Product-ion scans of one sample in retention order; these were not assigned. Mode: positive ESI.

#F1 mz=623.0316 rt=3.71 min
269.9228 4
289.9314 6
290.9156 4
331.9438 9
351.9522 7
353.9451 4
373.9557 4
393.9634 18
395.9578 4
413.9705 12
415.9667 12
455.9831 17
457.9774 6
475.9904 19
477.9850 31
478.9806 4
540.0039 84
541.0065 8
558.0149 29
623.0312 100

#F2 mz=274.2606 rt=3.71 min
70.0335 3
84.9307 3
88.0459 8
97.9624 2
99.9591 5
102.0635 3
106.0597 9
136.9509 4
147.0800 3
158.9047 3
160.9013 2
188.9448 2
192.8914 2
193.9546 2
212.2150 2
218.1739 16
219.1783 4
230.2312 2
254.2323 8
256.2487 16
257.2561 2
272.2238 2
274.2607 100

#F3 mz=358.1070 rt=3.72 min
156.0592 6
158.0744 18
159.0821 4
168.0594 6
169.0676 5
170.0755 16
172.0921 18
173.0978 12
182.0773 11
184.0921 67
185.0981 14
186.1090 6
196.0943 6
198.1096 65
199.1168 24
200.1248 8
210.1096 5
212.1263 39
213.1337 6
236.1279 12
250.1458 5
262.1478 9
264.1616 15
278.1767 100
279.1811 20
358.1075 87

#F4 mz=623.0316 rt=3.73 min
287.9360 4
289.9312 6
291.9277 4
331.9441 9
351.9504 7
353.9467 4
393.9640 21
395.9606 5
413.9693 12
415.9667 12
455.9824 15
457.9785 6
475.9892 19
477.9854 34
478.9821 4
540.0040 90
541.0067 11
558.0158 28
623.0320 100

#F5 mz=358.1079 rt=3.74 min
158.0734 17
159.0818 8
168.0605 8
170.0768 11
171.0838 6
172.0917 23
173.0985 7
182.0759 11
184.0931 52
185.0946 7
186.1100 8
196.0922 6
198.1097 48
199.1155 19
200.1215 9
212.1251 36
213.1312 8
250.1419 6
262.1438 6
264.1625 7
278.1769 100
279.1820 21
358.1075 79

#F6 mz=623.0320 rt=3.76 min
289.9320 5
290.9152 4
331.9442 11
351.9503 7
353.9463 4
393.9631 20
395.9599 4
413.9713 13
415.9655 12
455.9824 15
457.9784 7
475.9892 18
477.9854 32
478.9843 4
540.0035 89
541.0071 10
558.0150 28
623.0315 100

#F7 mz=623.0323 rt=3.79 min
269.9230 4
289.9303 6
290.9147 4
331.9436 11
333.9404 4
351.9517 7
353.9467 4
393.9641 18
395.9585 4
413.9698 11
415.9662 10
455.9829 16
457.9808 4
475.9892 18
477.9853 34
478.9840 4
540.0037 84
541.0063 10
558.0151 26
623.0322 100

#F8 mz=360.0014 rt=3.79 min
105.0436 24
109.0730 7
145.0672 7
147.0955 6
157.0791 8
161.0745 18
162.8993 9
163.1296 7
170.0746 9
172.0862 8
173.1048 9
184.0936 16
185.0771 7
186.1098 52
187.1159 15
188.8970 10
196.0927 8
198.1089 22
199.1189 11
200.1242 38
202.1429 9
211.1217 7
212.1256 14
214.1427 11
238.1457 9
239.1452 7
265.1731 9
278.1785 46
279.1855 25
280.1935 100
281.1942 23
282.2101 9
298.9233 7
358.1065 49
358.2036 15
358.2484 10

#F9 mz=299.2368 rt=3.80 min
70.0338 5
79.0247 8
84.9264 6
88.0478 5
105.0430 54
119.0601 3
133.0759 5
134.0720 3
139.1010 10
143.0630 5
145.0782 5
147.0568 4
148.0907 7
158.9055 6
162.8973 4
164.9634 3
169.0795 6
173.1121 5
176.9187 3
177.0690 5
180.9111 6
185.1132 3
195.1683 10
229.1495 8
230.1723 15
231.1716 4
243.1689 27
244.1760 7
269.1142 12
281.1931 4
299.2370 100

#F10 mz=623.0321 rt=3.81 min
289.9309 5
331.9439 8
351.9499 7
393.9638 18
413.9716 12
415.9676 10
455.9826 16
457.9784 5
475.9897 18
477.9859 31
540.0043 82
541.0067 9
558.0149 27
623.0317 100

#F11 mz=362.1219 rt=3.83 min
105.0439 9
158.0750 9
158.9456 4
160.0910 11
162.1035 4
172.0945 18
175.1133 4
184.0951 5
185.0983 6
186.1083 100
187.1113 9
188.9002 6
196.0985 5
197.1066 4
198.1091 7
199.1245 6
200.1241 34
201.1305 12
206.9158 4
212.1259 9
214.1416 22
238.1450 13
239.1449 5
240.1614 5
252.1572 8
253.1634 8
264.1575 6
265.1738 5
266.1756 13
278.1778 12
280.1943 79
281.1972 21
360.1230 77
362.1211 93

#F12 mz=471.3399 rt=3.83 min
105.0423 5
114.1016 100
115.1054 11
160.1114 32
166.1007 5
184.1139 6
245.1270 10
312.2033 6
411.2670 8
471.3385 13

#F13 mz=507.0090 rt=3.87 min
180.0146 17
182.0130 11
215.9938 100
216.9975 8
217.9910 80
218.9943 5
219.9878 17

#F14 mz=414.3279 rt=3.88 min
81.0390 6
96.0517 7
105.0418 9
107.0597 15
109.0779 8
138.1032 11
145.0445 5
149.1097 5
159.0928 7
163.0928 5
163.1162 9
165.0689 5
171.0837 7
175.1288 13
178.1382 39
179.1421 6
188.8968 7
189.0953 5
192.1579 6
219.1890 6
246.1607 5
277.9406 5
294.2313 13
336.2809 4
338.9002 5
370.8763 5
376.2488 6
412.2768 6
412.3329 6
414.3294 100

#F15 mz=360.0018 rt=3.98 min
135.0942 6
136.0369 20
157.0735 5
188.9001 5
204.9083 4
206.9085 5
224.9216 4
252.9194 5
262.9714 4
285.9069 4
340.2410 15
341.2426 12
357.1895 8
358.1238 4
358.2513 100

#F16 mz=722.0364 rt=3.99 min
109.0376 12
122.0436 5
133.0767 7
140.0836 4
147.0552 5
158.9434 5
161.0739 8
171.0947 6
175.0905 10
177.1067 8
205.1057 8
211.1340 5
289.1665 22
290.1674 5
346.8990 9
374.7833 4
424.8166 12
425.9174 8
426.8206 14
506.9967 5
586.9349 4
643.9960 59
645.0067 13
645.9927 72
647.0117 5
719.0323 11
720.0333 100
720.4299 4
722.0336 71

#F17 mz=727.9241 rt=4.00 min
109.0744 10
214.1198 5
215.1271 5
216.1331 5
478.8271 5
506.0120 5
506.9918 4
508.0010 11
509.0044 4
509.9995 5
587.9337 5
644.0016 18
645.0027 12
645.9991 100
647.0007 30
647.9962 88
649.0002 27
649.9960 31
650.9971 5
725.9261 17
727.9236 20

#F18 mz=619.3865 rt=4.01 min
148.0893 20
289.9310 6
331.9438 9
351.9500 6
393.9646 19
413.9708 11
415.9655 12
455.9829 16
457.9797 5
475.9893 21
477.9852 34
540.0042 100
541.0063 8
558.0143 29

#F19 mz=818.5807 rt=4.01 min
114.0654 19
142.0627 93
143.0678 9
196.1153 28
227.1585 25
255.1566 49
256.1577 6
340.2498 61
341.2505 13
453.3389 100
454.3409 30
455.3470 6
566.4246 95
567.4313 34
568.4319 11

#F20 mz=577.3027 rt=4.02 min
105.0423 5
116.0453 25
158.0604 13
175.1266 5
400.2763 5
418.2905 18
419.2885 7
436.2986 6
477.3647 5
495.3750 100
496.3780 34
497.3890 5
516.2271 7
518.2310 6
575.3051 39
577.3031 34

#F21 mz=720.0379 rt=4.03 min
109.0377 19
114.0649 5
131.0603 6
133.0780 4
135.0562 5
142.0627 11
147.0589 3
149.0740 5
157.0803 4
161.0747 9
173.0755 3
175.0925 10
187.0914 3
193.1052 4
196.1152 3
199.0964 3
215.1249 4
223.1183 4
253.1469 3
255.1546 6
271.1596 5
289.1688 27
290.1667 5
340.2505 8
346.9023 3
372.7805 3
422.8131 4
424.8148 6
426.8215 7
428.8153 4
431.8555 9
433.8571 5
453.3391 7
644.0024 5
718.0379 37
720.0375 100

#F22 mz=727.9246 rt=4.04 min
109.0365 5
109.0752 18
157.0824 5
159.0924 6
169.0804 5
171.0912 5
173.0758 4
175.0902 7
216.1351 10
289.1702 8
290.1766 5
292.1833 5
292.8502 6
334.1617 7
425.9156 5
478.8305 11
480.8351 6
482.8235 5
492.8427 6
506.0028 13
507.9973 17
510.0061 4
587.9367 7
589.9380 4
643.9992 19
645.0020 12
645.9999 100
646.9989 34
647.9963 83
649.0004 18
649.9939 26
724.0322 11
725.0381 60
725.9222 8
726.0402 17
727.9256 32

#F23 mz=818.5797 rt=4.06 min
114.0653 23
142.0631 100
143.0661 8
196.1152 30
227.1596 28
228.1627 4
255.1562 42
256.1589 7
340.2501 64
341.2533 12
453.3385 95
454.3409 29
566.4254 91
567.4284 35
568.4317 6

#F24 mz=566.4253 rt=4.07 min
70.0360 4
105.0426 5
114.0641 51
115.0656 5
115.1085 5
128.0395 5
142.0634 100
143.0673 13
150.0692 4
196.1147 44
197.1192 9
220.9309 4
227.1604 9
250.9208 4
255.1559 34
256.1565 6
340.2499 11
341.2545 6
349.1035 5
453.3349 13
563.3892 4
564.3511 7
566.4204 10

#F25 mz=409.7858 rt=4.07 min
86.0670 33
114.0653 51
142.0632 100
143.0672 7
156.0798 36
157.1162 7
196.1147 34
197.1183 5
202.1042 5
227.1592 27
235.1276 4
253.1403 83
254.1432 14
255.1561 52
256.1610 7
283.7040 5
340.2502 51
341.2532 10

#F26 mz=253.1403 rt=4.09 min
70.0326 30
97.9631 8
106.0393 4
114.0302 9
124.0525 5
128.0393 6
139.0511 19
156.0801 100
157.0812 8
158.0892 5
235.1263 7
253.1424 7

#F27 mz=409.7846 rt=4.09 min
70.0333 5
86.0670 33
114.0652 46
142.0632 100
143.0664 8
156.0801 39
157.1159 9
196.1148 39
197.1182 5
227.1592 27
235.1278 5
253.1403 91
254.1435 12
255.1560 64
256.1597 8
283.7045 5
340.2500 56
341.2530 12

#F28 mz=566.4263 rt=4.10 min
86.0673 4
114.0651 47
142.0631 100
143.0670 7
196.1148 37
227.1599 11
255.1564 31
340.2500 27
341.2522 5
453.3385 19
454.3411 5
566.4268 11

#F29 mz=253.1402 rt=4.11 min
70.0332 39
124.0501 11
139.0517 19
156.0797 100
235.1271 4

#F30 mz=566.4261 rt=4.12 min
114.0652 46
142.0629 100
143.0667 9
196.1145 42
197.1174 4
227.1598 9
255.1560 36
256.1584 6
340.2494 24
341.2526 5
453.3363 17
566.4272 8

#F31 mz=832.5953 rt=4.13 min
100.0844 100
101.0877 7
196.1149 22
241.1761 31
242.1791 6
354.2664 61
355.2695 15
467.3545 87
468.3581 27
469.3622 5
580.4418 86
581.4453 32
582.4481 6

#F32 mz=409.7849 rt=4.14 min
70.0335 6
86.0670 41
114.0651 52
142.0629 100
143.0667 10
156.0799 37
157.1154 10
196.1144 46
197.1187 5
227.1597 22
235.1288 4
253.1405 87
254.1447 10
255.1556 56
256.1586 8
283.7055 7
340.2502 56
341.2518 11
368.2453 5

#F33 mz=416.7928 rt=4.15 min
70.0323 5
86.0664 25
100.0841 100
101.0866 5
114.0650 9
142.0635 19
156.0801 29
164.1247 15
178.1214 6
196.1149 31
197.1195 4
234.1684 15
241.1756 8
253.1396 81
254.1434 12
255.1554 9
290.7141 6
291.2130 4
298.2639 9
354.2663 46
355.2707 12

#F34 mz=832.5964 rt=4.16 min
100.0842 100
101.0879 10
196.1148 24
241.1764 32
354.2655 65
355.2683 15
467.3547 92
468.3574 29
580.4415 76
581.4450 28
582.4495 6

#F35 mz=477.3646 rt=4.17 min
70.0333 3
71.0186 1
79.0237 1
88.0471 2
93.0417 3
95.0562 2
105.0430 2
107.0581 2
112.0489 4
114.0274 2
116.0443 33
117.0464 3
119.0599 2
121.0759 2
131.0602 2
133.0758 2
135.0928 2
145.0774 2
147.0935 2
158.0593 20
159.0638 2
175.1242 4
374.2959 2
400.2766 6
401.2820 3
418.2887 30
419.2931 10
420.2932 2
477.3641 100

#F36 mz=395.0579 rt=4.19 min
91.0250 4
92.0301 4
105.0442 5
107.0564 5
109.0381 25
113.0323 3
115.0300 8
117.0429 6
121.0416 5
123.0544 7
129.0441 6
131.0616 6
133.0773 3
137.0311 3
137.0717 5
141.0655 3
142.0526 5
143.0319 4
143.0603 6
148.9940 3
150.9833 4
157.0369 3
157.0802 5
165.0468 3
165.0707 5
216.9319 4
238.9567 4
253.1012 3
287.1393 3
313.1321 20
314.1317 5
329.1266 3
336.9560 3
393.0600 67
393.2597 4
395.0597 100

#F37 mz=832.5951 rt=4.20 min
100.0843 96
101.0876 5
196.1145 18
241.1759 38
242.1780 6
354.2669 70
355.2711 14
393.0567 5
467.3528 100
468.3588 27
469.3644 4
580.4408 87
581.4435 37
582.4463 6

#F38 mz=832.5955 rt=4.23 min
100.0842 96
101.0886 11
109.0364 4
121.0405 5
128.0397 4
135.0568 6
140.0875 6
142.0633 8
168.0810 9
186.1155 5
196.1176 27
215.0994 5
231.1245 9
241.1791 17
242.1882 6
255.1538 4
267.1009 5
269.0990 10
298.8879 5
313.1336 10
340.2527 6
354.2242 5
354.2656 82
355.2704 22
362.9720 5
366.8694 5
389.1255 4
437.1850 11
451.0772 5
467.3554 100
468.3546 30
469.3607 8
580.4465 90
581.4438 40
582.4469 6
787.6441 4

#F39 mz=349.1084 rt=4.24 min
79.0237 47
81.0397 90
91.0253 76
93.0411 18
95.0202 17
95.0571 23
103.0270 55
105.0432 100
107.0225 31
107.0574 22
109.0382 50
115.0283 36
116.0348 17
117.0441 43
119.0597 29
121.0402 28
123.0540 25
128.0373 40
129.0444 82
130.0509 15
131.0238 14
131.0616 28
133.0411 21
139.0077 21
141.0040 14
141.0453 34
142.0547 27
143.0017 17
143.0618 68
145.0412 15
147.0586 13
149.0355 31
153.0487 17
157.0791 21
165.0496 35
169.0795 14

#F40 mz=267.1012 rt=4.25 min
65.0074 16
77.0077 19
79.0233 57
81.0391 53
91.0259 90
95.0198 21
95.0577 21
98.9477 19
103.0266 90
105.0423 100
107.0582 18
109.0376 62
115.0276 93
116.0352 32
117.0445 31
118.8556 75
120.8528 94
121.0383 15
123.0555 26
124.9901 35
128.0370 88
129.0455 76
131.0614 19
133.0407 20
141.0476 44
142.0540 28
143.0624 18
144.0686 17
152.0390 17
155.0395 28
155.0629 33
156.0705 18
159.8850 22
165.0471 23
166.0528 15
183.0607 15

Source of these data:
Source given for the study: Rivulariaceae
Mass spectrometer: maXis
Method: C18 reversed phase LC-MS/MS, maXis Q-TOF, ESI
Project: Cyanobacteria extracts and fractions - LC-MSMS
